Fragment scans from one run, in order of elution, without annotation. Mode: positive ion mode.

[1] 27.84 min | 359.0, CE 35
M/Z	INTENSITY
341.1	100
340.3	28
358.7	12
315.1	10
187.1	10
327.0	7
342.1	7
265.1	6
313.1	5
322.6	5

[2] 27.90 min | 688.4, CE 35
M/Z	INTENSITY
670.1	100
652.1	36
401.3	34
521.2	32
470.4	31
539.3	30
488.2	19
668.0	17
574.0	17
477.2	16

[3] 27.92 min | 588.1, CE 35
M/Z	INTENSITY
570.1	100
571.1	38
569.4	32
473.9	27
377.1	17
494.1	17
568.2	16
453.0	16
552.0	16
579.1	16

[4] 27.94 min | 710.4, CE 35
M/Z	INTENSITY
597.2	100
692.0	54
692.7	53
673.8	33
595.8	23
666.4	16
690.2	15
691.3	14
680.4	14
665.7	12

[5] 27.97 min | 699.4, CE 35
M/Z	INTENSITY
681.1	100
682.1	30
584.8	27
663.0	26
680.2	23
553.3	20
679.0	20
454.3	19
653.0	15
525.3	11

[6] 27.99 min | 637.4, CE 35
M/Z	INTENSITY
619.1	100
601.0	46
620.2	44
522.9	43
618.3	28
617.0	24
577.7	18
590.9	16
501.0	14
602.2	14

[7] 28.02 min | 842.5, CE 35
M/Z	INTENSITY
824.6	100
798.5	79
823.9	72
436.2	46
825.5	41
535.1	32
553.3	27
454.1	23
806.2	22
728.0	21

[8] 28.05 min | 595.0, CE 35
M/Z	INTENSITY
576.9	100
418.0	96
266.0	63
578.0	52
352.0	51
475.2	45
559.0	34
576.1	25
480.8	24
513.1	20

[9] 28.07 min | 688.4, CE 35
M/Z	INTENSITY
670.3	100
652.0	42
401.3	33
539.3	22
521.3	22
477.1	21
573.9	18
669.3	18
470.3	16
488.2	15

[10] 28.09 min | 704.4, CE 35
M/Z	INTENSITY
686.4	100
316.0	32
668.2	26
589.9	21
493.2	18
685.2	13
429.2	12
684.1	12
667.5	12
665.7	11

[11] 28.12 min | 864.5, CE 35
M/Z	INTENSITY
846.6	100
845.8	56
708.6	45
804.7	31
749.9	25
820.8	22
817.9	12
828.0	12
844.0	10
847.7	10

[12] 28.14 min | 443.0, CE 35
M/Z	INTENSITY
425.1	100
424.3	65
426.1	22
407.1	13
266.0	12
423.1	11
398.9	11
433.6	10
397.1	10
411.1	9

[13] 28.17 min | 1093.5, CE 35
M/Z	INTENSITY
488.1	100
619.2	91
688.1	82
1075.5	52
717.4	42
734.5	41
1076.6	33
801.2	31
706.2	25
475.3	19

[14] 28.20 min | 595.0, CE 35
M/Z	INTENSITY
418.0	100
577.0	74
266.0	63
352.0	46
576.2	44
578.0	44
475.1	40
558.9	28
574.9	21
472.2	18

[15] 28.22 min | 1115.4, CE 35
M/Z	INTENSITY
987.4	100
1097.6	19
628.4	14
756.5	14
970.4	10
969.3	7
1096.8	6
853.5	5
738.5	5
1071.6	4

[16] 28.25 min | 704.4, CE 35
M/Z	INTENSITY
686.4	100
685.8	71
316.1	43
687.3	32
429.2	31
667.6	30
590.1	29
493.1	28
589.5	24
660.4	23

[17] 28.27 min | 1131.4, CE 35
M/Z	INTENSITY
1087.6	100
1113.5	91
1069.5	67
1003.3	20
1095.3	17
959.3	15
1087.0	14
1112.7	11
985.2	7
941.4	7

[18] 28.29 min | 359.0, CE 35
M/Z	INTENSITY
341.0	100
340.3	25
342.1	16
315.1	7
270.1	7
271.0	7
358.8	7
331.0	6
187.1	6
265.1	6

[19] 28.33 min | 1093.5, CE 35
M/Z	INTENSITY
488.1	100
619.1	92
688.1	79
1075.6	52
717.5	42
734.4	41
1076.5	29
706.3	22
470.1	19
801.4	18

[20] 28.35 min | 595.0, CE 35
M/Z	INTENSITY
418.0	100
576.8	97
266.0	74
577.9	49
475.1	47
352.1	36
558.9	25
231.9	18
576.0	18
386.0	15

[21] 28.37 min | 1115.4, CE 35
M/Z	INTENSITY
987.4	100
1097.6	29
756.5	16
628.4	15
969.5	13
853.6	10
970.5	9
1096.9	5
611.4	5
1098.6	4

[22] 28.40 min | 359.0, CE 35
M/Z	INTENSITY
341.1	100
340.5	48
358.7	15
342.0	13
187.0	9
330.2	9
323.0	8
315.1	8
270.0	7
318.1	6

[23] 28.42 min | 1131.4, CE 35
M/Z	INTENSITY
1087.4	100
1113.4	87
1069.5	53
1003.2	32
1112.3	22
1095.4	20
959.3	14
868.4	13
1111.5	13
1067.5	10

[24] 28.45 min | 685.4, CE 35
M/Z	INTENSITY
667.0	100
668.0	52
648.9	46
571.0	32
665.0	26
641.0	18
666.2	18
459.3	17
549.0	16
539.3	15

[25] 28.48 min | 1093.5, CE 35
M/Z	INTENSITY
488.1	100
688.1	89
619.3	68
1075.6	52
734.4	39
717.6	34
716.7	28
1076.5	26
1075.0	26
475.3	21

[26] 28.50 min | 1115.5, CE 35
M/Z	INTENSITY
987.4	100
1097.5	25
628.4	15
756.5	11
853.5	11
969.5	7
1096.7	6
970.4	5
1085.4	5
738.5	4

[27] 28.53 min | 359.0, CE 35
M/Z	INTENSITY
341.1	100
340.4	39
342.1	10
270.0	9
315.1	7
265.0	7
326.9	7
187.0	6
268.9	6
338.9	6

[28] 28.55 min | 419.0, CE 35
M/Z	INTENSITY
401.1	100
400.3	37
325.0	15
402.2	14
403.0	13
375.0	9
399.2	8
372.9	7
418.9	7
383.0	6

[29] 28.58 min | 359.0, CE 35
M/Z	INTENSITY
340.9	100
341.9	10
315.0	7
359.0	7
331.2	5
265.0	5
323.0	4
187.0	4
339.0	4
327.0	4

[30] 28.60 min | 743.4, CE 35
M/Z	INTENSITY
725.0	100
725.9	32
629.0	25
706.9	21
699.1	18
713.3	15
704.9	14
699.8	12
707.8	11
724.1	10

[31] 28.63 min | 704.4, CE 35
M/Z	INTENSITY
686.1	100
687.2	26
660.0	20
684.1	20
667.9	18
493.1	16
316.0	15
590.2	14
657.8	14
495.1	11

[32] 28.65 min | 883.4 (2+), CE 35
M/Z	INTENSITY
864.8	100
865.8	62
846.9	54
637.5	50
768.9	41
765.5	38
768.3	34
766.6	29
912.5	26
708.6	23

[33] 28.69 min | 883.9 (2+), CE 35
M/Z	INTENSITY
865.7	100
864.7	56
765.3	43
637.4	41
770.0	35
866.5	31
766.5	29
768.9	28
912.5	22
1056.6	20

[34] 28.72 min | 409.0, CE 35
M/Z	INTENSITY
391.1	100
390.4	60
378.1	32
323.2	18
392.0	17
365.0	15
381.1	14
408.9	13
363.0	13
315.0	13

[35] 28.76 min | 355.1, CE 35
M/Z	INTENSITY
267.0	100
337.1	31
336.4	10
285.0	9
338.0	7
311.1	5
284.4	5
339.1	5
354.9	4
266.0	3

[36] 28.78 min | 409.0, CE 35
M/Z	INTENSITY
391.1	100
390.4	62
378.0	29
323.1	22
392.0	21
365.1	19
408.8	16
318.0	15
314.8	13
367.2	13

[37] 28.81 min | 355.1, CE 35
M/Z	INTENSITY
267.1	100
337.0	39
285.0	13
336.3	8
311.1	5
339.0	4
338.0	3
319.1	3
327.1	3
313.9	2

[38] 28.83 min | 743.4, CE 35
M/Z	INTENSITY
724.9	100
725.9	51
628.8	26
707.4	21
699.4	19
696.8	15
706.6	14
723.2	14
704.9	14
713.2	13

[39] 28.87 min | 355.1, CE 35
M/Z	INTENSITY
267.0	100
336.9	35
285.0	10
338.0	6
339.0	5
311.0	3
327.0	3
354.8	3
319.1	3
261.1	2

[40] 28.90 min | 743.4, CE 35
M/Z	INTENSITY
725.7	100
724.8	87
628.9	42
706.9	40
723.0	31
699.5	23
713.2	19
704.9	15
606.8	14
696.9	12

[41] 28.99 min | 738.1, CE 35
M/Z	INTENSITY
719.8	100
529.2	54
721.0	40
701.8	33
527.1	32
624.1	21
443.2	19
316.0	16
717.7	14
704.0	13

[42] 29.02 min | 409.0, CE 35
M/Z	INTENSITY
391.0	100
390.3	41
378.1	21
392.1	17
365.1	14
322.9	14
315.2	11
318.1	11
363.1	10
314.6	10

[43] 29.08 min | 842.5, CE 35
M/Z	INTENSITY
823.9	100
824.6	83
727.8	57
798.4	46
805.7	40
631.1	27
825.3	24
807.2	23
806.3	20
706.0	18

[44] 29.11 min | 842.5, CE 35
M/Z	INTENSITY
823.9	100
824.8	93
728.0	55
806.0	39
825.6	29
798.7	27
821.9	19
807.0	18
798.0	15
780.0	14

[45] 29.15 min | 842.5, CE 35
M/Z	INTENSITY
824.0	100
825.0	81
805.8	61
727.7	47
798.5	28
436.1	24
821.9	21
823.1	19
553.3	15
535.4	15

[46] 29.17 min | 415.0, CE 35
M/Z	INTENSITY
326.9	100
397.0	92
396.3	48
394.0	16
397.9	15
371.1	15
378.7	14
320.9	13
387.0	11
384.1	8

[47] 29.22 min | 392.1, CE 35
M/Z	INTENSITY
374.0	100
362.0	50
373.2	32
346.1	25
375.0	16
162.0	11
344.1	8
364.0	8
355.8	7
348.0	6

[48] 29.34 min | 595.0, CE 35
M/Z	INTENSITY
576.9	100
418.1	42
558.8	30
578.0	25
266.0	20
575.0	17
481.2	17
551.0	16
475.1	15
500.8	11

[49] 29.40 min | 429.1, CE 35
M/Z	INTENSITY
410.9	100
341.0	96
410.1	50
393.0	15
385.2	11
382.9	11
428.9	10
335.1	9
408.7	8
411.8	7

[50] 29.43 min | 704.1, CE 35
M/Z	INTENSITY
685.9	100
687.2	33
493.1	31
589.9	30
668.0	26
569.1	20
683.6	16
684.5	15
495.2	14
645.0	14

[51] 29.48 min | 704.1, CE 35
M/Z	INTENSITY
685.6	100
686.2	56
687.2	45
493.1	43
659.7	29
668.1	29
569.0	24
334.1	23
645.0	23
590.1	23

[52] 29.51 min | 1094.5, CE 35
M/Z	INTENSITY
1075.8	100
488.1	97
1076.8	79
688.1	77
619.2	60
689.2	53
734.4	49
717.4	38
735.5	33
475.4	32

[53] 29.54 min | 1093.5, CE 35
M/Z	INTENSITY
1075.7	100
1074.7	97
619.1	88
488.2	74
688.1	66
717.4	45
801.3	33
1036.9	31
475.4	30
978.9	30

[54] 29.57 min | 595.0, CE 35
M/Z	INTENSITY
576.8	100
418.1	32
575.0	22
480.9	21
577.8	20
559.1	19
266.1	13
501.0	11
475.1	11
523.0	8

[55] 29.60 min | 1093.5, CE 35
M/Z	INTENSITY
1075.5	100
619.1	95
488.1	78
688.2	72
1076.5	69
620.3	35
718.4	32
689.2	27
734.5	25
489.0	25

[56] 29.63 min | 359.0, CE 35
M/Z	INTENSITY
341.0	100
340.3	23
315.0	9
358.9	8
326.9	7
269.0	6
342.0	6
322.9	6
268.1	6
270.1	6

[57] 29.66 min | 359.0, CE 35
M/Z	INTENSITY
341.0	100
340.4	38
315.2	9
323.0	8
358.9	8
339.0	7
269.2	7
331.0	7
330.1	6
270.1	6

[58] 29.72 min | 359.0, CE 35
M/Z	INTENSITY
341.1	100
340.4	28
270.3	8
315.2	7
359.0	6
323.1	6
264.9	5
287.0	5
342.0	5
338.9	5

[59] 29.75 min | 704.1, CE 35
M/Z	INTENSITY
686.1	100
543.2	59
493.2	46
685.4	43
667.9	39
687.1	34
590.1	27
495.3	19
569.1	17
334.0	16

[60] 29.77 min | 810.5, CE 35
M/Z	INTENSITY
791.7	100
792.8	93
664.3	61
773.9	61
682.4	55
522.4	49
696.1	40
593.5	35
423.3	26
745.5	24

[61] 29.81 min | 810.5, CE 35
M/Z	INTENSITY
792.5	100
791.8	89
682.5	66
695.8	65
664.4	51
522.3	49
593.4	42
774.1	40
745.3	28
423.1	25

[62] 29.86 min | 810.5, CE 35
M/Z	INTENSITY
791.9	100
792.6	67
774.0	56
695.9	55
682.4	51
664.3	49
593.4	41
522.3	29
423.3	26
790.0	25

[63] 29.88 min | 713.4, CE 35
M/Z	INTENSITY
695.0	100
599.0	47
676.9	28
696.0	26
693.0	23
666.9	17
619.9	14
677.6	13
496.3	12
567.4	12

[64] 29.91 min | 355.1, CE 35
M/Z	INTENSITY
267.1	100
336.9	57
284.8	13
266.5	13
338.0	6
354.8	5
311.1	5
335.1	4
260.9	4
314.0	3

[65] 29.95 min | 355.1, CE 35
M/Z	INTENSITY
267.0	100
337.0	40
285.1	14
336.4	12
338.0	6
339.1	6
311.1	4
284.5	4
314.2	3
335.2	3

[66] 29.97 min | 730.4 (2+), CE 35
M/Z	INTENSITY
876.4	100
1161.5	71
1046.6	67
975.6	57
645.4	56
584.4	55
632.4	40
674.1	40
713.3	39
1070.6	34

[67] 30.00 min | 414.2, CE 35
M/Z	INTENSITY
396.2	100
244.0	30
226.1	18
299.2	18
329.2	18
280.2	12
129.0	10
283.1	8
397.2	7
301.2	7

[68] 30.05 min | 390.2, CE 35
M/Z	INTENSITY
204.1	100
186.1	42
129.1	25
337.2	17
372.2	13
187.0	10
147.1	7
355.2	6
354.2	6
130.1	5

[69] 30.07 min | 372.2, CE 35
M/Z	INTENSITY
283.1	100
354.1	88
343.2	31
355.1	22
337.2	12
257.1	10
186.1	7
256.2	7
310.3	6
327.2	6

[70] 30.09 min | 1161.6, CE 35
M/Z	INTENSITY
1046.5	100
1143.6	87
698.1	60
1144.7	57
940.4	47
841.3	44
632.4	39
454.1	30
747.6	25
772.5	24

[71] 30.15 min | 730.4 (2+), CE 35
M/Z	INTENSITY
876.4	100
645.5	75
1161.6	73
1046.6	62
975.5	58
584.3	55
632.4	46
713.3	35
674.1	35
828.4	29

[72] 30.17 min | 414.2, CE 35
M/Z	INTENSITY
396.3	100
244.1	32
299.2	23
329.2	22
226.1	18
280.2	15
129.0	12
395.6	11
301.2	9
283.2	8

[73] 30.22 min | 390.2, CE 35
M/Z	INTENSITY
204.1	100
186.1	42
129.0	26
372.1	22
337.2	15
187.1	10
371.4	9
354.2	8
147.2	7
355.3	7

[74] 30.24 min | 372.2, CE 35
M/Z	INTENSITY
354.1	100
283.1	89
343.1	24
355.1	24
337.2	13
257.2	10
186.1	8
310.3	7
256.2	6
327.2	5

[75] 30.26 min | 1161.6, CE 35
M/Z	INTENSITY
1046.6	100
1143.5	89
1144.6	79
632.4	54
940.4	41
811.3	35
698.3	33
454.1	32
747.5	29
859.3	28

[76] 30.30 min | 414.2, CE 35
M/Z	INTENSITY
396.2	100
244.1	27
299.1	23
226.0	16
329.2	15
280.2	11
397.1	10
129.0	9
283.2	8
301.2	7

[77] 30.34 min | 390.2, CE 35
M/Z	INTENSITY
204.1	100
186.1	43
372.0	36
129.1	27
337.2	17
373.1	13
187.0	11
354.1	11
371.3	11
147.1	10

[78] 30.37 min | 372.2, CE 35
M/Z	INTENSITY
354.1	100
283.2	93
355.1	30
343.2	23
337.3	12
257.2	10
256.3	9
310.3	7
327.1	7
186.2	7

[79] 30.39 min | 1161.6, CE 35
M/Z	INTENSITY
1143.6	100
1046.5	85
1144.6	66
698.1	45
940.3	32
632.4	32
747.3	31
643.3	28
859.3	28
841.4	27

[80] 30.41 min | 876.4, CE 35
M/Z	INTENSITY
858.5	100
632.5	34
857.6	29
840.1	15
761.9	12
390.2	12
655.4	7
830.0	7
747.5	7
413.2	6

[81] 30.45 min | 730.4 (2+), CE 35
M/Z	INTENSITY
876.5	100
645.6	89
1161.6	83
1046.5	69
975.5	67
584.4	54
632.4	47
713.3	36
1256.5	33
711.7	32

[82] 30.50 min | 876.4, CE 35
M/Z	INTENSITY
858.6	100
632.4	35
857.6	23
840.0	17
761.8	15
413.0	8
829.9	7
390.3	7
655.2	7
747.5	6

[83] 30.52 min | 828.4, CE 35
M/Z	INTENSITY
810.5	100
809.8	49
792.5	35
713.6	33
584.4	17
781.8	17
791.9	15
658.3	15
779.2	15
693.1	15

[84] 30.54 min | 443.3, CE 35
M/Z	INTENSITY
426.1	100
425.0	90
408.3	38
355.2	37
372.2	34
223.1	21
424.3	21
240.1	19
354.1	14
423.1	13

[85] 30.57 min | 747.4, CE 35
M/Z	INTENSITY
728.7	100
632.7	77
729.5	46
730.4	40
711.0	27
727.0	21
427.2	17
390.3	17
652.9	16
700.8	15

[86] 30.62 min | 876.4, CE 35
M/Z	INTENSITY
858.5	100
857.7	38
632.4	36
390.4	18
762.0	14
839.9	13
840.5	12
526.3	8
413.2	7
655.4	7

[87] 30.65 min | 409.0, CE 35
M/Z	INTENSITY
391.0	100
390.2	47
392.0	21
323.0	19
363.1	16
365.0	13
408.9	11
315.0	11
318.1	11
320.1	10

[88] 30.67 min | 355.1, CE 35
M/Z	INTENSITY
267.0	100
337.0	53
285.0	13
336.3	12
311.1	9
338.1	8
314.1	6
327.1	5
326.1	5
354.9	5

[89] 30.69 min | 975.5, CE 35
M/Z	INTENSITY
957.5	100
956.6	41
747.5	33
954.7	30
938.8	30
754.4	29
390.3	27
655.2	24
860.9	23
939.6	21

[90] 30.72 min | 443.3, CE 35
M/Z	INTENSITY
425.2	100
426.2	91
424.5	42
408.2	38
355.3	32
372.2	31
406.9	20
223.2	20
240.2	17
354.1	13

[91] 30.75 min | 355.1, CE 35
M/Z	INTENSITY
267.0	100
337.1	49
284.8	14
336.4	12
314.1	6
338.0	6
311.2	6
240.2	5
339.1	5
327.1	5

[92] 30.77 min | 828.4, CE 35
M/Z	INTENSITY
810.1	100
810.7	87
792.1	79
713.7	35
809.4	34
779.3	23
584.4	22
807.9	21
782.6	17
781.7	16

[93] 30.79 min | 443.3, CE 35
M/Z	INTENSITY
425.1	100
426.2	84
424.5	42
355.3	38
408.3	34
372.3	32
223.1	19
407.0	17
240.2	13
370.9	13

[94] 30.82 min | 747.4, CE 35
M/Z	INTENSITY
729.0	100
632.5	41
710.9	30
729.8	30
633.1	23
730.4	20
611.0	15
526.3	14
427.1	12
726.7	11

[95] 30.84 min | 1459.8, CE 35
M/Z	INTENSITY
1256.7	100
1441.7	90
1070.6	69
1238.6	58
1331.6	36
1313.9	34
1161.6	27
1046.6	23
747.4	23
1220.4	22

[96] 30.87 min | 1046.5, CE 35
M/Z	INTENSITY
1028.4	100
1027.6	62
931.8	52
632.3	41
696.3	34
1010.5	33
825.6	30
1009.6	27
1029.2	25
843.5	24

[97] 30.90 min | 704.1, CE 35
M/Z	INTENSITY
543.1	100
493.2	65
686.0	50
687.1	45
495.3	38
527.1	29
685.2	18
667.8	18
331.9	15
569.1	14

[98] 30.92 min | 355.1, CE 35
M/Z	INTENSITY
266.9	100
337.0	51
284.9	12
336.3	12
338.1	8
314.0	8
311.1	5
354.9	4
339.2	4
282.9	3

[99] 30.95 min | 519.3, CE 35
M/Z	INTENSITY
501.2	100
483.1	18
500.4	14
502.1	10
499.0	8
204.2	6
303.2	5
404.9	5
390.2	5
473.0	5

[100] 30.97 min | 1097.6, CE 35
M/Z	INTENSITY
782.4	100
494.2	39
565.4	37
395.3	28
764.5	18
636.4	15
466.3	14
781.8	13
710.1	12
324.2	11

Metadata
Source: Homo sapiens
Instrument: Thermo LTQ XL
Study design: In-gel proteomic characterization of pooled exercise-induced sweat to deepen coverage of the sweat protein content. Pooled sweat was separated on two SDS-PAGE gels with different loading (peptide-based vs protein-based), and gel slices were analysed.
Material: sweat
Fraction: gel slice 10
Method: gel loaded with 175ug_Peptide
Treatment: exercise on treadmill
Study: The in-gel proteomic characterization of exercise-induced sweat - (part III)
